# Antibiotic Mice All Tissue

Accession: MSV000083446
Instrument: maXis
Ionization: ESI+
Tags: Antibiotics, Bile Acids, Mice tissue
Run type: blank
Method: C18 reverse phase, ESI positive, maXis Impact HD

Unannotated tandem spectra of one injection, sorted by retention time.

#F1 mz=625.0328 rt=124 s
strong (>30%): 622.029
medium (5-30%): 477.991 540.006 558.014 623.031
weak (<5%): 393.971 413.978 455.983 475.992 541.007

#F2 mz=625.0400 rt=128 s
strong (>30%): 622.028
medium (5-30%): 477.986 540.007 623.032
weak (<5%): 393.967 558.016

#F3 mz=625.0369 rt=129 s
strong (>30%): 622.030
medium (5-30%): 477.991 540.007 623.033
weak (<5%): 393.972 455.988 475.995 558.019

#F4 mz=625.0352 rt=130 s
strong (>30%): 622.029
medium (5-30%): 477.989 540.008 623.031
weak (<5%): 393.971 455.985 475.996 541.010 558.015

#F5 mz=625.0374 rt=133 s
strong (>30%): 622.029
medium (5-30%): 477.988 540.007 558.013 623.031
weak (<5%): 393.969 455.987 475.991

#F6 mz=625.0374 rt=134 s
strong (>30%): 622.030
medium (5-30%): 477.993 540.006 623.032
weak (<5%): 393.970 413.976 455.988 475.993 558.015

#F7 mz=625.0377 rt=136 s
strong (>30%): 622.029
medium (5-30%): 477.988 540.007 623.034
weak (<5%): 393.973 455.985 558.016

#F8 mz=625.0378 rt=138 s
strong (>30%): 622.029
medium (5-30%): 477.990 540.007 623.034
weak (<5%): 475.992 541.011 558.018

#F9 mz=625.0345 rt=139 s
strong (>30%): 622.028
medium (5-30%): 477.989 540.006 558.017 623.031
weak (<5%): 393.972 455.990 475.995 541.010

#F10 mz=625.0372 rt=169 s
strong (>30%): 622.028
medium (5-30%): 477.989 540.005 558.017 623.031
weak (<5%): 393.972 415.971 455.983 475.994 541.011

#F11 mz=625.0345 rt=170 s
strong (>30%): 622.031
medium (5-30%): 477.990 540.007 558.017 623.034
weak (<5%): 393.972 413.982 415.975 455.986 475.994

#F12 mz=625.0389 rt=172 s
strong (>30%): 622.029
medium (5-30%): 477.990 540.008 623.033
weak (<5%): 393.970 455.990 475.993 558.019

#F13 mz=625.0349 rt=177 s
strong (>30%): 622.028
medium (5-30%): 477.985 540.005 623.030
weak (<5%): 393.969 455.985 475.992 541.008 558.017

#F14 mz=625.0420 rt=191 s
strong (>30%): 622.027
medium (5-30%): 477.990 540.005 623.031
weak (<5%): 475.990 541.006 558.018

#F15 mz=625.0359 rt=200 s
strong (>30%): 622.029
medium (5-30%): 477.987 540.003 558.013 623.032
weak (<5%): 455.987

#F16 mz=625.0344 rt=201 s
strong (>30%): 622.023
medium (5-30%): 477.983 540.001 558.011 623.027
weak (<5%): 393.965 475.990 541.003

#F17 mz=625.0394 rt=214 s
strong (>30%): 622.033
medium (5-30%): 477.989 540.007 558.024 623.034
weak (<5%): 393.973 455.992 541.008

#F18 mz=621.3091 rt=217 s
strong (>30%): 477.986 540.004 558.010
medium (5-30%): 291.937 331.954 333.948 351.960 373.963 393.971 395.974 413.975 415.972 455.986 457.985 475.992 541.006
weak (<5%): 125.992 185.947 269.934 287.950 290.004 290.925 352.930 352.958 353.954 416.961 476.990 478.990 519.996 559.015

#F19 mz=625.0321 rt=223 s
strong (>30%): 622.029
medium (5-30%): 477.990 540.006 558.023 623.033
weak (<5%): 331.952 393.973 413.975 455.988 475.993 541.015

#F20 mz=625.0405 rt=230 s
strong (>30%): 622.029
medium (5-30%): 477.991 540.008 558.019 623.031
weak (<5%): 393.969 455.987 475.992 541.006

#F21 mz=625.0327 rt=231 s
strong (>30%): 622.029
medium (5-30%): 477.988 540.007 623.033
weak (<5%): 393.972 558.020

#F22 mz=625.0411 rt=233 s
strong (>30%): 622.029
medium (5-30%): 477.989 540.006 623.031
weak (<5%): 455.989 475.988 558.016

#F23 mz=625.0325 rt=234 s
strong (>30%): 622.030
medium (5-30%): 475.993 477.988 540.006 623.032
weak (<5%): 393.967 455.990 541.007 558.015

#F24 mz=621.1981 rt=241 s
strong (>30%): 477.989 540.007
medium (5-30%): 289.942 290.924 291.937 309.950 331.956 351.960 352.947 373.960 393.971 395.965 413.975 415.974 455.993 457.981 475.993 478.992 541.009 558.017 559.021
weak (<5%): 270.919 287.949 329.958 333.956 371.966 394.976 494.028

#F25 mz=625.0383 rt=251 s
strong (>30%): 622.028
medium (5-30%): 477.987 540.006 623.031
weak (<5%): 393.970 455.987 475.997 541.010 558.015

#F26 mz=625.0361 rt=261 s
strong (>30%): 622.028
medium (5-30%): 477.990 540.008 558.016 623.033
weak (<5%): 393.970 475.992 541.009

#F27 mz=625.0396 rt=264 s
strong (>30%): 622.028
medium (5-30%): 477.991 540.006 623.031
weak (<5%): 393.969 413.983 415.975 455.989 475.995 541.008 558.019

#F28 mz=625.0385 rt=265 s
strong (>30%): 622.029 623.034
medium (5-30%): 477.990 540.006 558.017
weak (<5%): 393.971 455.981 475.997

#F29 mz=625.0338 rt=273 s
strong (>30%): 622.031
medium (5-30%): 477.990 540.010 558.017 623.032
weak (<5%): 393.970 455.988 475.990 541.008

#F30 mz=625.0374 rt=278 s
strong (>30%): 622.029
medium (5-30%): 477.989 540.006 623.032
weak (<5%): 393.969 455.987 541.003 558.024

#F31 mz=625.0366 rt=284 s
strong (>30%): 622.028
medium (5-30%): 540.004 623.032
weak (<5%): 475.992 477.988 558.015

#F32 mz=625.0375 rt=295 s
strong (>30%): 622.030
medium (5-30%): 477.989 540.007 623.032
weak (<5%): 393.975 541.011 558.016

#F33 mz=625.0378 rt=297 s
strong (>30%): 622.028
medium (5-30%): 477.988 540.004 558.021 623.032
weak (<5%): 475.993

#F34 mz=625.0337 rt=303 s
strong (>30%): 622.032
medium (5-30%): 477.990 540.008 623.036
weak (<5%): 393.972 455.994 475.994 541.011 558.023

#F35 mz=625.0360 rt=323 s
strong (>30%): 622.030
medium (5-30%): 477.990 540.006 623.031
weak (<5%): 393.972 413.973 475.993 558.021

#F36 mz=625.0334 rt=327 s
strong (>30%): 622.028 623.032
medium (5-30%): 455.989 477.992 540.007
weak (<5%): 413.975 475.996 541.009 558.017

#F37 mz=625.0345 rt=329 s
strong (>30%): 622.031
medium (5-30%): 477.993 540.009 558.018 623.033
weak (<5%): 455.989 475.997 541.015

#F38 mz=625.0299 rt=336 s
strong (>30%): 622.029 623.032
medium (5-30%): 477.992 540.009
weak (<5%): 393.974 455.987 558.013

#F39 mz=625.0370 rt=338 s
strong (>30%): 622.031
medium (5-30%): 477.991 540.006 558.015 623.031
weak (<5%): 331.954 393.973 455.991 475.995

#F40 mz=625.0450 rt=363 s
strong (>30%): 622.030
medium (5-30%): 477.986 540.006 623.033
weak (<5%): 541.010 558.015
